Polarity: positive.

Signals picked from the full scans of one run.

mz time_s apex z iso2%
406.320 1063 4.9e1 - -
703.674 1063 4.3e1 - -
536.161 1063 3.9e1 - -
514.535 1063 3.5e1 - -
660.632 1063 1.4e2 - -
613.513 1063 1.3e2 - -
574.520 1063 1.3e2 - -
644.610 1063 9.4e1 - -
647.622 1063 7.6e1 - -
612.177 1063 4.0e1 - -
480.427 1064 1.3e2 - -
530.442 1064 1.3e2 - -
541.441 1064 1.1e2 - -
654.569 1064 1.1e2 - -
595.587 1064 9.3e1 - -
380.322 1064 8.8e1 - -
460.363 1064 7.0e1 - -
772.607 1064 6.9e1 - -
444.331 1064 4.8e1 - -
418.326 1064 3.7e1 - -
506.448 1064 1.4e2 - -
512.413 1064 1.3e2 - -
596.607 1064 1.3e2 - -
395.330 1064 1.2e2 - -
466.415 1064 1.2e2 - -
630.579 1064 1.2e2 - -
476.400 1064 1.2e2 - -
540.538 1064 1.2e2 - -
674.645 1064 1.1e2 - -
598.505 1064 1.1e2 - -
405.316 1064 9.9e1 - -
692.674 1064 9.9e1 - -
535.488 1064 9.7e1 - -
610.511 1064 9.0e1 - -
383.328 1064 8.7e1 - -
486.385 1064 7.5e1 - -
717.559 1064 7.2e1 - -
716.558 1064 7.0e1 - -
661.647 1064 6.6e1 - -
660.483 1064 5.9e1 - -
426.385 1064 5.4e1 - -
640.548 1065 1.3e2 - -
596.599 1065 1.3e2 - -
509.462 1065 1.3e2 - -
518.448 1065 1.3e2 - -
431.331 1065 1.3e2 - -
435.360 1065 1.3e2 - -
504.427 1065 1.2e2 - -
664.660 1065 1.1e2 - -
703.546 1065 1.0e2 - -
516.432 1065 1.0e2 - -
448.369 1065 7.9e1 - -
526.535 1065 7.0e1 - -
554.438 1065 6.7e1 - -
215.122 1065 6.4e1 - -
336.299 1065 5.6e1 - -
693.696 1065 5.4e1 - -
751.527 1065 5.3e1 - -
730.574 1065 5.1e1 - -
443.331 1065 1.4e2 - -
641.539 1065 1.3e2 - -
624.634 1065 1.2e2 - -
629.527 1065 1.2e2 - -
558.477 1065 1.2e2 - -
616.567 1065 1.1e2 - -
397.339 1065 1.1e2 - -
518.455 1065 9.5e1 - -
488.397 1065 9.3e1 - -
690.681 1065 9.1e1 - -
511.486 1065 8.6e1 - -
651.660 1065 7.5e1 - -
623.624 1065 7.2e1 - -
675.517 1065 5.5e1 - -
229.141 1065 5.1e1 - -
555.568 1065 4.8e1 - -
532.461 1066 1.3e2 - -
588.527 1066 1.3e2 - -
712.621 1066 1.2e2 - -
559.480 1066 1.2e2 - -
619.583 1066 1.2e2 - -
638.646 1066 1.1e2 - -
497.384 1066 9.3e1 - -
457.349 1066 8.9e1 - -
525.506 1066 8.8e1 - -
611.503 1066 8.8e1 - -
474.385 1066 8.6e1 - -
596.488 1066 7.8e1 - -
322.292 1066 7.6e1 - -
469.339 1066 6.6e1 - -
403.296 1066 5.1e1 - -
718.550 1066 4.4e1 - -
423.353 1066 1.4e2 - -
409.345 1066 1.3e2 - -
433.343 1066 1.3e2 - -
424.360 1066 1.2e2 - -
662.649 1066 1.1e2 1 -
643.549 1066 1.1e2 - -
411.355 1066 1.1e2 - -
217.104 1066 1.0e2 - -
502.417 1066 9.8e1 - -
458.356 1066 4.8e1 - -
670.580 1067 1.1e2 - -
511.396 1067 9.4e1 - -
616.464 1067 9.3e1 - -
611.619 1067 7.1e1 - -
729.580 1067 6.8e1 - -
688.531 1067 5.3e1 - -
773.611 1067 4.7e1 - -
484.822 1067 8.1e1 - -
482.819 1068 4.9e1 - -
104.010 1069 1.2e2 - -
271.875 1069 1.1e2 - -
422.795 1069 9.4e1 - -
103.012 1069 6.9e1 - -
224.988 1070 4.6e1 - -
195.993 1071 4.5e1 - -
300.893 1071 1.2e2 - -
284.834 1071 1.1e2 - -
199.980 1072 8.1e1 - -
130.008 1072 9.5e1 - -
277.863 1072 7.9e1 - -
163.990 1072 5.5e1 - -
124.959 1072 3.5e1 - -
158.003 1073 1.3e2 - -
125.959 1073 8.6e1 - -
163.993 1073 6.3e1 - -
398.753 1073 4.7e1 - -
143.042 1073 3.6e1 - -
282.910 1073 4.1e1 - -
167.982 1073 3.3e1 - -
289.851 1074 8.6e1 - -
253.837 1074 4.2e1 - -
262.853 1074 3.8e1 - -
105.963 1074 8.8e1 - -
309.876 1074 4.7e1 - -
375.785 1074 4.0e1 - -
171.992 1075 1.3e2 - -
156.970 1075 8.8e1 - -
298.880 1075 5.5e1 - -
152.999 1075 4.5e1 - -
142.964 1075 1.2e2 - -
169.978 1075 1.1e2 - -
147.969 1075 1.1e2 - -
271.881 1075 7.8e1 - -
183.983 1075 6.9e1 - -
109.021 1075 3.9e1 - -
200.994 1076 5.1e1 - -
371.786 1076 4.9e1 - -
117.937 1076 4.1e1 - -
373.784 1076 3.3e1 - -
115.966 1076 5.7e1 - -
398.766 1076 3.3e1 - -
297.878 1077 1.4e2 - -
112.960 1077 5.8e1 - -
480.710 1077 4.9e1 - -
404.796 1077 4.8e1 - -
286.879 1077 4.2e1 - -
125.961 1077 7.9e1 - -
110.519 1077 6.7e1 - -
307.865 1077 3.8e1 - -
256.869 1078 9.8e1 - -
247.939 1078 6.1e1 - -
512.823 1078 3.4e1 - -
114.967 1078 1.2e2 - -
102.015 1078 5.8e1 - -
180.987 1078 4.9e1 - -
129.956 1078 4.5e1 - -
262.863 1078 3.7e1 - -
525.714 1078 3.7e1 - -
361.785 1078 3.3e1 - -
275.887 1079 1.1e2 - -
156.974 1079 8.3e1 - -
260.874 1079 4.2e1 - -
494.803 1079 4.0e1 - -
371.784 1079 4.1e1 - -
267.885 1079 3.7e1 - -
259.889 1080 9.7e1 - -
254.856 1080 8.4e1 - -
480.716 1080 6.1e1 - -
509.717 1080 4.7e1 - -
244.867 1080 4.3e1 - -
156.969 1081 6.1e1 - -
126.963 1081 4.9e1 - -
180.991 1081 3.6e1 - -
142.962 1081 1.3e2 - -
275.884 1082 8.7e1 - -
276.892 1082 5.4e1 - -
453.771 1082 4.8e1 - -
230.886 1082 3.8e1 - -
363.787 1082 1.3e2 - -
247.943 1082 6.4e1 - -
318.789 1083 5.3e1 - -
172.961 1083 4.0e1 - -
330.786 1083 3.2e1 - -
263.864 1083 6.9e1 - -
318.793 1083 5.5e1 - -
260.880 1083 4.2e1 - -
115.967 1085 7.4e1 - -
254.853 1085 5.6e1 - -
295.879 1087 8.8e1 - -
184.980 1087 4.1e1 - -
140.957 1088 4.8e1 - -
156.972 1088 4.3e1 - -
159.967 1088 1.0e2 - -
144.977 1089 3.3e1 - -
186.956 1090 1.1e2 - -
114.966 1091 7.5e1 - -
102.013 1091 4.0e1 - -
259.882 1091 5.1e1 - -
145.931 1093 4.4e1 - -
259.888 1093 3.6e1 - -
158.002 1094 6.2e1 - -
263.863 1094 3.6e1 - -
151.952 1097 3.4e1 - -
186.958 1102 5.9e1 - -
146.938 1108 4.0e1 - -
145.929 1109 5.0e1 - -
246.857 1110 4.9e1 1 -
139.966 1111 4.4e1 - -
146.936 1112 3.7e1 - -
107.954 1112 3.2e1 - -
158.000 1113 4.6e1 - -
258.879 1115 3.5e1 - -
246.856 1118 3.5e1 - -
258.882 1120 3.9e1 - -
142.959 1121 3.5e1 - -
100.934 1122 3.2e1 - -
145.932 1125 5.3e1 - -
139.967 1131 3.7e1 - -
128.951 1134 5.5e1 - -
145.929 1138 5.2e1 - -
146.938 1141 5.2e1 1 -
143.961 1145 4.3e1 - -
146.935 1149 4.3e1 - -
130.964 1153 4.5e1 - -
145.931 1154 6.1e1 - -
130.967 1157 4.3e1 - -
128.949 1166 5.8e1 - -
186.959 1168 3.1e1 - -
